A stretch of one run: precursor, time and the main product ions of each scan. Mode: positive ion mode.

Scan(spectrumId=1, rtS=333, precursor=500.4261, mass_to_charge=[465.392,500.427,257.212,283.228,311.257,229.180,483.400,387.409,166.093,374.970], intensity=[100,38,36,32,23,17,8,6,6,5])

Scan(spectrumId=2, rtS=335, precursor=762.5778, mass_to_charge=[704.523,621.487,184.073,577.509,576.507,337.275], intensity=[100,36,15,13,3,2])

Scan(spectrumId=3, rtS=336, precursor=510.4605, mass_to_charge=[510.464,59.062,492.479,208.206,469.330,184.075,493.459,452.408,492.345,493.395], intensity=[100,17,12,9,7,5,4,4,3,2])

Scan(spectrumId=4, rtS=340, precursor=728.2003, mass_to_charge=[184.071,547.487,430.168,711.554,476.313,704.523,587.547,726.174,146.981,706.961], intensity=[100,35,21,21,16,12,11,9,6,6])

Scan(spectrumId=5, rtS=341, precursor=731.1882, mass_to_charge=[184.073,185.075,125.000,729.216,86.097,494.323,728.212,495.328], intensity=[100,24,9,6,4,3,2,2])

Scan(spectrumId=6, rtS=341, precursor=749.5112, mass_to_charge=[749.515,476.314,622.400,638.258,547.480,730.541,184.070,550.484,547.460,476.244], intensity=[100,23,6,4,3,3,2,2,2,1])

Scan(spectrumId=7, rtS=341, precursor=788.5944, mass_to_charge=[730.539,788.592,184.073,603.525], intensity=[100,21,14,4])

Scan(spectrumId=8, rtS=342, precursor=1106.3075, mass_to_charge=[752.522,730.542,1106.295,753.520,731.550,569.461,184.073,693.441,577.511,752.587], intensity=[100,79,42,14,7,6,5,5,3,2])

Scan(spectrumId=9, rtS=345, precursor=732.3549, mass_to_charge=[184.073,185.076,186.078,730.211,125.000], intensity=[100,44,20,6,4])

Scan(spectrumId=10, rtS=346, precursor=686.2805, mass_to_charge=[391.287,355.071,545.454,371.101,149.023,279.162,429.085,267.002,281.052,445.125], intensity=[100,78,60,49,35,34,19,17,17,14])

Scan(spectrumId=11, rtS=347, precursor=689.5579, mass_to_charge=[548.476,547.474,237.222], intensity=[100,21,2])

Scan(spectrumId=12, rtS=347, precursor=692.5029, mass_to_charge=[692.508,551.483,549.479,550.485,184.073,548.475,414.269,413.262], intensity=[100,51,22,13,10,4,1,1])

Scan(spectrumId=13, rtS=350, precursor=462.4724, mass_to_charge=[427.416,445.427,75.046,353.386,97.102,335.371,57.037,125.132,83.086,111.117], intensity=[100,46,9,5,4,4,3,2,2,2])

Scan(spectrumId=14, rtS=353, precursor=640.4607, mass_to_charge=[640.460,560.503,121.066,623.443,201.019,543.473,405.404,623.497,366.230,367.245], intensity=[100,23,15,13,8,4,3,2,2,2])

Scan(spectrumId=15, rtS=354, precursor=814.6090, mass_to_charge=[756.555,814.603,184.074,629.544], intensity=[100,23,12,10])

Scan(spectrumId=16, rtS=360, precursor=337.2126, mass_to_charge=[59.063,337.210,279.090], intensity=[100,36,5])

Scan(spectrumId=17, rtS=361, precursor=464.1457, mass_to_charge=[447.119,343.017,431.086,464.146,342.016,341.017,147.065,326.979,73.048,447.355], intensity=[100,74,64,49,14,13,7,7,4,4])

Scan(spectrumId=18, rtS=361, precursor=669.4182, mass_to_charge=[669.417,651.551,59.063,633.527,175.147,633.553,149.132,229.191,569.481,163.150], intensity=[100,44,5,4,3,3,2,2,2,2])

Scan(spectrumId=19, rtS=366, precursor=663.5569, mass_to_charge=[522.516,504.507,645.525,521.511,520.509,503.502,502.497,602.482,208.206,209.209], intensity=[100,37,19,18,14,7,7,6,5,5])

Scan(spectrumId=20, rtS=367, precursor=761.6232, mass_to_charge=[703.575,184.073,576.508,604.537], intensity=[100,26,14,2])

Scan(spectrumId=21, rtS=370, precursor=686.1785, mass_to_charge=[686.184,355.070,371.100,391.283,545.509,281.050,429.086,223.064,149.022,279.157], intensity=[100,51,33,25,22,20,13,11,11,9])

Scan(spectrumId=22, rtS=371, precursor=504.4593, mass_to_charge=[469.424,504.459,487.439,117.054,409.412,353.378], intensity=[100,21,13,12,3,2])

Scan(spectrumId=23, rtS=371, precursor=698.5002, mass_to_charge=[681.476,698.500,680.547,119.086,500.476,557.480,206.189,680.514,557.514,518.473], intensity=[100,67,16,15,7,5,4,4,4,3])

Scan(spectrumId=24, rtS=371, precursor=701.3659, mass_to_charge=[683.565,184.073,301.142,521.513,423.379,503.504,236.239,237.242,208.205,520.509], intensity=[100,99,73,35,31,14,10,8,7,6])

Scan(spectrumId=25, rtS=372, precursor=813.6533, mass_to_charge=[628.538,413.264,813.650,627.532,341.304,342.311,423.382], intensity=[100,39,12,11,5,5,5])

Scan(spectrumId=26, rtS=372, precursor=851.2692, mass_to_charge=[591.557,355.069,816.221,356.072,371.095,446.125,590.557,372.103,445.124,520.137], intensity=[100,69,64,51,50,44,37,36,28,23])

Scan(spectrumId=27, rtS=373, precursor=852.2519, mass_to_charge=[852.251,357.069,355.072,817.212,371.102,356.074,373.099,447.123,372.104,592.573], intensity=[100,12,11,9,8,8,7,5,5,5])

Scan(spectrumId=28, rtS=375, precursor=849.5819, mass_to_charge=[589.558,732.551,550.493,733.569,549.493,184.075,734.579], intensity=[100,18,3,3,2,2,2])

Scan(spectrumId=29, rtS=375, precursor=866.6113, mass_to_charge=[589.554,606.553,849.587,866.606,605.551], intensity=[100,49,37,18,9])

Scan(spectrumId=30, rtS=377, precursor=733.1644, mass_to_charge=[184.073,185.076,125.000,731.222,86.097], intensity=[100,22,6,4,3])

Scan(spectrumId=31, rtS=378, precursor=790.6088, mass_to_charge=[732.554,605.549,184.073,649.519], intensity=[100,24,16,4])

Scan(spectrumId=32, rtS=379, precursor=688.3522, mass_to_charge=[547.473,547.526,529.515,546.526,670.539,529.541,234.224,528.527,235.223,549.484], intensity=[100,100,26,12,8,7,6,5,4,3])

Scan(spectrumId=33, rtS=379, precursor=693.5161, mass_to_charge=[552.497,693.518,550.491,551.494,549.489], intensity=[100,72,31,25,3])

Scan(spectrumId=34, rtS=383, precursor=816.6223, mass_to_charge=[758.571,816.623,184.073], intensity=[100,21,11])

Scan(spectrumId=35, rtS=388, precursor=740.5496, mass_to_charge=[599.503,313.274], intensity=[100,11])

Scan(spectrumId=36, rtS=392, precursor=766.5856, mass_to_charge=[625.519,339.290,330.280], intensity=[100,17,2])

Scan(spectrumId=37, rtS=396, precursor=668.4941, mass_to_charge=[668.489,651.467,121.064,201.022,571.509,433.437,588.537], intensity=[100,35,21,8,4,1,1])

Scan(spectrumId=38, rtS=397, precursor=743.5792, mass_to_charge=[602.522,601.520,600.609], intensity=[100,26,2])

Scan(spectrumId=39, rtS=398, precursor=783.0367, mass_to_charge=[184.072,783.044,780.552,758.566,759.575,602.527,601.522,124.998,599.490,185.074], intensity=[100,22,9,9,8,5,4,3,3,3])

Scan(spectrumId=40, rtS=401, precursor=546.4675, mass_to_charge=[546.470,175.060,115.039,528.517,357.293,206.192,441.388,97.028,301.228,157.048], intensity=[100,32,17,8,6,6,5,5,4,4])

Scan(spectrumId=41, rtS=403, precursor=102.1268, mass_to_charge=[60.046,102.127,60.083], intensity=[100,78,14])

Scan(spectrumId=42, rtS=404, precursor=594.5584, mass_to_charge=[594.560,59.063,576.514,353.277,500.491,577.539,351.244,206.185,353.263,518.497], intensity=[100,11,3,2,2,2,1,1,1,1])

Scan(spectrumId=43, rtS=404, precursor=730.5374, mass_to_charge=[730.546,589.520,184.073,712.581], intensity=[100,88,22,2])

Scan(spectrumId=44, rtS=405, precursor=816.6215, mass_to_charge=[758.571,816.620,184.073,631.563], intensity=[100,34,11,7])

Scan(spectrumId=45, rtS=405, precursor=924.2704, mass_to_charge=[924.273,371.101,355.070,429.091,445.121,889.238,341.020,281.052,519.139,266.999], intensity=[100,23,22,17,13,13,7,6,3,2])

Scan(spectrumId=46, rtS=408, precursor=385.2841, mass_to_charge=[385.282,368.384,376.274,162.948,376.775,208.205,222.028,376.299,240.026,368.272], intensity=[100,25,21,9,8,7,6,5,4,4])

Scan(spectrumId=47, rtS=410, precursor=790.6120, mass_to_charge=[605.550,732.606,184.073,731.611], intensity=[100,67,12,4])

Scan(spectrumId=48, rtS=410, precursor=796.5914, mass_to_charge=[796.590,607.566,184.073,779.573,779.602], intensity=[100,99,10,5,3])

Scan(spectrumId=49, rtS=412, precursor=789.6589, mass_to_charge=[731.608,604.540,184.073,603.539,185.075,719.547,734.569,648.510,605.536,353.290], intensity=[100,98,32,8,5,4,4,4,3,3])

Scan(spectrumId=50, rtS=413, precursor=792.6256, mass_to_charge=[734.568,651.537,607.562,184.073,578.521,719.540,606.555,605.564,719.576,775.558], intensity=[100,38,38,18,4,4,4,4,3,2])

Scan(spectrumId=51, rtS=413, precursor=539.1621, mass_to_charge=[539.165,521.513,506.105,283.049,282.053,522.141,284.049,208.205,418.038,281.052], intensity=[100,48,28,23,22,22,21,15,13,11])

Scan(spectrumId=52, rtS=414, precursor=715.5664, mass_to_charge=[574.556,715.575,556.550,697.576,574.501,262.255,654.518,336.328,697.546], intensity=[100,83,34,10,5,5,4,3,2])

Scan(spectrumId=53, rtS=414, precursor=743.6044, mass_to_charge=[743.599,602.522,184.072,601.523,603.540,725.612,725.565,700.489,725.587,340.297], intensity=[100,48,21,4,2,1,1,1,1,1])

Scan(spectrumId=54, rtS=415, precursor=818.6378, mass_to_charge=[760.590,818.643,184.073,633.585], intensity=[100,24,12,3])

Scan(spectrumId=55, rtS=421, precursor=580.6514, mass_to_charge=[562.518,544.510,206.191,563.492,517.477,563.471,544.488,208.205,339.290,302.146], intensity=[100,54,33,20,20,18,17,15,13,10])

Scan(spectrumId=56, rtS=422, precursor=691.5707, mass_to_charge=[550.557,691.573,550.493,532.540], intensity=[100,62,11,4])

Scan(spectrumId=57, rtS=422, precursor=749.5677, mass_to_charge=[184.074,608.555,606.545,603.536,607.553,185.077,605.557,744.542,604.537,341.291], intensity=[100,98,76,39,35,17,12,7,6,6])

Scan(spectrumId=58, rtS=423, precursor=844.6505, mass_to_charge=[786.602,844.656,184.074], intensity=[100,21,11])

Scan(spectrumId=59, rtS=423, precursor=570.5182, mass_to_charge=[535.471,311.258,570.512,299.259,339.291,553.497,553.561,271.228,552.564,535.553], intensity=[100,55,53,49,14,12,11,9,8,5])

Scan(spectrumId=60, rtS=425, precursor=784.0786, mass_to_charge=[184.072,724.495,600.510,601.514,760.573,124.999,599.507,782.079], intensity=[100,10,9,3,2,2,2,2])

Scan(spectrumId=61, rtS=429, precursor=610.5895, mass_to_charge=[575.496,338.277,312.262,593.506,339.281,313.265,311.259,337.274,59.063,574.493], intensity=[100,34,33,31,25,21,19,16,13,4])

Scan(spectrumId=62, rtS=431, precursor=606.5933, mass_to_charge=[313.277,339.287,588.568,588.538,588.528,285.229,206.193,135.120,232.205,588.596], intensity=[100,43,43,38,28,26,22,14,12,9])

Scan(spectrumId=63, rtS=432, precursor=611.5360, mass_to_charge=[576.498,59.062,611.532,594.516,534.526,339.283,535.530,313.267,312.261,338.276], intensity=[100,84,54,30,28,21,20,20,16,16])

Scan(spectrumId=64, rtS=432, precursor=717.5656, mass_to_charge=[576.543,184.073,699.575,558.552,575.542,575.510], intensity=[100,24,12,12,3,3])

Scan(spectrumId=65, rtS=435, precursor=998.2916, mass_to_charge=[998.293,371.102,355.070,429.090,963.254,445.121,503.109,281.052,341.020,519.139], intensity=[100,16,13,11,10,10,6,5,4,2])

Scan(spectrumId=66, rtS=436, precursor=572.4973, mass_to_charge=[467.410,327.253,355.284,299.222,383.316,439.380,411.347,495.446,211.202,155.142], intensity=[100,83,66,60,40,39,17,8,3,3])

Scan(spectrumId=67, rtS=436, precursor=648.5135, mass_to_charge=[648.520,377.265,353.273,571.474,261.228,631.501,379.282,243.218,507.533,377.291], intensity=[100,19,19,15,8,5,4,3,3,2])

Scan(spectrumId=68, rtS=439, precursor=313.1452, mass_to_charge=[149.022,313.144,91.055,205.085,65.044,239.081,159.112,55.058], intensity=[100,69,66,27,4,3,2,2])

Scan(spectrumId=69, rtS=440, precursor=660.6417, mass_to_charge=[660.638,336.327,615.583,340.292,308.293,625.511,339.288,643.525,341.298,643.502], intensity=[100,20,13,10,8,6,6,6,6,3])

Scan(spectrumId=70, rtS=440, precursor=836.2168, mass_to_charge=[836.217,184.073,355.068,371.102,373.100,357.065,447.116,372.104,445.126,281.056], intensity=[100,24,10,9,8,7,7,4,4,4])

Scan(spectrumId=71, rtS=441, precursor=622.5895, mass_to_charge=[622.588,59.063,587.514,605.506,337.269,587.496,587.556,325.269,605.561,351.261], intensity=[100,12,8,8,7,4,3,3,3,2])

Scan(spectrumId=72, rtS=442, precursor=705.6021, mass_to_charge=[564.542,563.539], intensity=[100,15])

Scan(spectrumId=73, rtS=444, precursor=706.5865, mass_to_charge=[565.546,564.542,563.536], intensity=[100,17,11])

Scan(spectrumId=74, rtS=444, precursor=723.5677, mass_to_charge=[582.545,723.566,580.538,581.539,452.345,579.525], intensity=[100,85,30,22,3,2])

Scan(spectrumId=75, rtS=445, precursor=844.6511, mass_to_charge=[786.600,844.659,784.522,184.072,573.485,784.578], intensity=[100,33,12,8,3,2])

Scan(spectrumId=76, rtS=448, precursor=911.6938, mass_to_charge=[797.700,814.731,894.694,137.058,894.667,779.688,643.632,643.654,894.759,605.546], intensity=[100,66,45,22,21,17,9,5,5,3])

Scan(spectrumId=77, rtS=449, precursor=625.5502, mass_to_charge=[354.272,353.269,548.476,608.497,547.471,237.222,238.224,382.307], intensity=[100,81,59,6,5,4,3,3])

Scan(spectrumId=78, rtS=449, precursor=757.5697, mass_to_charge=[739.627,184.073,577.576,616.567,208.206,559.565,615.558,209.209,614.560,576.567], intensity=[100,51,40,37,13,9,6,5,5,5])

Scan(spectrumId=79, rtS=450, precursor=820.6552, mass_to_charge=[762.602,820.654,184.073], intensity=[100,25,11])

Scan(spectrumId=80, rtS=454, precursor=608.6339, mass_to_charge=[590.546,496.270,552.332,572.541,573.490,311.260,337.272,495.266,206.189,440.207], intensity=[100,61,60,56,49,29,26,24,19,15])

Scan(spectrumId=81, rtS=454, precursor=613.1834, mass_to_charge=[578.513,577.509,613.184,341.296,340.293,312.261,313.265,311.257,339.288,342.297], intensity=[100,75,49,44,43,40,36,22,21,17])

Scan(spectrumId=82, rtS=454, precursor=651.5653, mass_to_charge=[380.288,574.493,379.285,354.273,353.269,59.063,634.513,263.238,573.485,264.238], intensity=[100,98,70,56,53,44,25,7,7,5])

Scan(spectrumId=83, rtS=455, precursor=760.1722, mass_to_charge=[184.073,619.566,185.076,597.605,579.594,124.999,575.502], intensity=[100,14,5,4,3,3,2])

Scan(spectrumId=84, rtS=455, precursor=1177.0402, mass_to_charge=[610.542,575.504,584.528,549.489,311.260,339.293,313.277,513.500,567.489,593.515], intensity=[100,53,33,24,19,16,14,9,9,9])

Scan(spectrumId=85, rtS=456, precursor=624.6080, mass_to_charge=[381.300,353.269,547.472,607.393,624.606,325.234,551.326,607.495,327.254,495.259], intensity=[100,59,37,31,26,19,12,11,7,7])

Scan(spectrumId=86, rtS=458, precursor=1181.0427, mass_to_charge=[588.532,1181.041,615.496,788.631], intensity=[100,64,36,4])

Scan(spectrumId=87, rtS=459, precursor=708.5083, mass_to_charge=[708.515,663.453,607.392,551.329,495.266,439.204,673.619,661.338,575.487,567.553], intensity=[100,44,20,13,11,2,1,1,1,1])

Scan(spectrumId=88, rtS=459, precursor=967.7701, mass_to_charge=[853.769,870.792,950.751,967.771,697.691,121.065,817.741,835.760,887.788,933.737], intensity=[100,95,79,26,24,17,16,11,8,7])

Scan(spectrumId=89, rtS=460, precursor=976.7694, mass_to_charge=[879.779,896.802,976.764,843.757,723.701,121.065,861.772,959.732,741.705,705.672], intensity=[100,77,71,26,23,18,13,5,4,2])

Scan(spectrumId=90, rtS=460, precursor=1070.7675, mass_to_charge=[663.455,680.479,1070.764,607.390,551.327], intensity=[100,36,20,7,3])

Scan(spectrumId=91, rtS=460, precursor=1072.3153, mass_to_charge=[1072.313,355.073,371.104,1037.278,445.120,429.089,664.459,503.110,281.051,665.458], intensity=[100,12,11,9,9,9,6,4,3,3])

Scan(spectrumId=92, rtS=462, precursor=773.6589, mass_to_charge=[632.570,184.073,631.563,185.076], intensity=[100,38,9,6])

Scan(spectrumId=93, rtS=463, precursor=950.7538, mass_to_charge=[853.765,950.746,870.790,697.685,121.064,817.746,835.755,715.698,933.710,799.727], intensity=[100,78,75,22,20,15,9,8,5,3])

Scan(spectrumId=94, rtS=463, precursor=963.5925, mass_to_charge=[685.436,963.592,789.618,301.143], intensity=[100,53,11,5])

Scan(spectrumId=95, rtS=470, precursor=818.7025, mass_to_charge=[760.584,547.472,184.072,633.587,575.510,633.565,731.570,785.512,758.542,186.077], intensity=[100,32,16,12,8,7,4,3,3,3])

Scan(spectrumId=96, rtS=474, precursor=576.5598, mass_to_charge=[576.559,558.552,207.192,206.189,208.194,556.546,546.554,370.400,520.393,280.164], intensity=[100,54,26,24,9,5,4,2,2,2])

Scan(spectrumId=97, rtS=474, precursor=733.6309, mass_to_charge=[592.574,591.572], intensity=[100,15])

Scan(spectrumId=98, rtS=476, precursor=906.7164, mass_to_charge=[906.715,809.740,871.707,175.118,826.759,853.736,121.064,391.292,589.487,809.707], intensity=[100,14,12,10,9,6,5,5,4,4])

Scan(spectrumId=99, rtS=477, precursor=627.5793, mass_to_charge=[354.273,550.492,353.269,356.288,355.284,522.454,328.256,327.253,549.487,410.337], intensity=[100,91,78,62,46,29,11,10,7,6])

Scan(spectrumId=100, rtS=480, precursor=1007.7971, mass_to_charge=[617.510,1007.786,413.265,616.564,927.831,925.828], intensity=[100,90,72,3,3,2])

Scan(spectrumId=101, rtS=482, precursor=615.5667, mass_to_charge=[580.530,341.297,342.305,314.274,315.279,598.539,578.521,340.294,313.269,579.528], intensity=[100,14,13,11,10,8,8,7,7,6])

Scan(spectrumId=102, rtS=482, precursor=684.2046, mass_to_charge=[684.204,429.090,341.019,355.071,221.084,281.052,207.032,400.984,266.999,147.065], intensity=[100,49,30,20,9,6,5,4,4,3])

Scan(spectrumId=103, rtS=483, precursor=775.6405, mass_to_charge=[634.586,633.584,184.073], intensity=[100,12,8])

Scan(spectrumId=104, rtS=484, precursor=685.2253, mass_to_charge=[430.092,429.088,342.018,341.018,356.072,355.072,221.083,281.052,222.086,207.033], intensity=[100,63,55,49,36,30,19,10,10,9])

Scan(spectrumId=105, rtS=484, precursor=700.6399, mass_to_charge=[700.642,682.634,664.623,282.278,646.614,184.071,618.513,264.268,300.291,495.441], intensity=[100,37,10,6,4,3,3,2,2,1])

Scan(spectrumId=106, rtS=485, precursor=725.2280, mass_to_charge=[643.525,725.233,665.461,59.062,665.499,664.458], intensity=[100,45,11,5,3,3])

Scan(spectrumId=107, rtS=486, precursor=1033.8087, mass_to_charge=[643.528,1033.807,413.266], intensity=[100,50,32])

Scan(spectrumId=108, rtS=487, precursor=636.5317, mass_to_charge=[601.519,618.584,339.287,337.276,310.309,619.540,208.206,619.510,619.598,601.604], intensity=[100,70,52,50,24,20,18,16,14,11])

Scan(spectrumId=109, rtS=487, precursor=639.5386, mass_to_charge=[604.539,340.294,339.290,342.309,341.305,338.278,337.274,622.549,603.532], intensity=[100,34,30,12,11,10,9,9,3])

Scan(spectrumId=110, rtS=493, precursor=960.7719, mass_to_charge=[960.772,863.787,880.818,845.778,121.064,943.745,725.718,664.451,827.761,681.489], intensity=[100,67,26,15,13,8,6,2,2,1])

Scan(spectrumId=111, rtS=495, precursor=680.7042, mass_to_charge=[663.455,680.703,607.391,551.329,495.267,88.112,593.600,439.207], intensity=[100,40,30,22,17,6,4,4])

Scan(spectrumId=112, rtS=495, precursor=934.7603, mass_to_charge=[837.771,854.804,819.765,121.064,854.766,710.588,693.369,881.747,749.461,874.550], intensity=[100,36,32,22,13,10,10,7,6,6])

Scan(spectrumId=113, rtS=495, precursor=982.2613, mass_to_charge=[982.261,371.100,355.070,445.122,429.089,341.017,281.052,885.759,519.134,297.083], intensity=[100,14,12,10,7,4,3,2,2,2])

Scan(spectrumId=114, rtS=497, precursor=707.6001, mass_to_charge=[707.591,566.564,59.063,88.112,648.536,602.580,690.692,429.240,584.572,608.602], intensity=[100,20,4,4,3,3,2,2,2,2])

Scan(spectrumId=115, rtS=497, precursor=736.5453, mass_to_charge=[595.591,736.542,594.591,593.584,683.552,431.274,593.708,74.098,718.546,701.589], intensity=[100,78,9,8,7,6,6,5,5,4])

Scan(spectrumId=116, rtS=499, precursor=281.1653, mass_to_charge=[151.027,150.026,149.022,281.165,207.092,206.090,205.089,122.030,121.029,123.033], intensity=[100,79,56,37,21,6,4,4,4,3])

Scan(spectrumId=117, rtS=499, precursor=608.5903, mass_to_charge=[590.588,608.596,236.235,222.220,208.203,573.476,337.283,572.576,552.335,591.354], intensity=[100,34,19,16,14,13,10,8,8,6])

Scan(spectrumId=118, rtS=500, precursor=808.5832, mass_to_charge=[808.588,773.650,549.480,548.475,519.438,749.516,667.596,547.470,625.515,791.662], intensity=[100,15,7,6,6,6,6,5,4,4])

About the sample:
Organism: Aedes albopictus
Time: 11 days post-oviposition
Method: QTOF positive mode
Material: eggs
Treatment: long day photoperiod (16h light:8h dark), non-diapause
Title: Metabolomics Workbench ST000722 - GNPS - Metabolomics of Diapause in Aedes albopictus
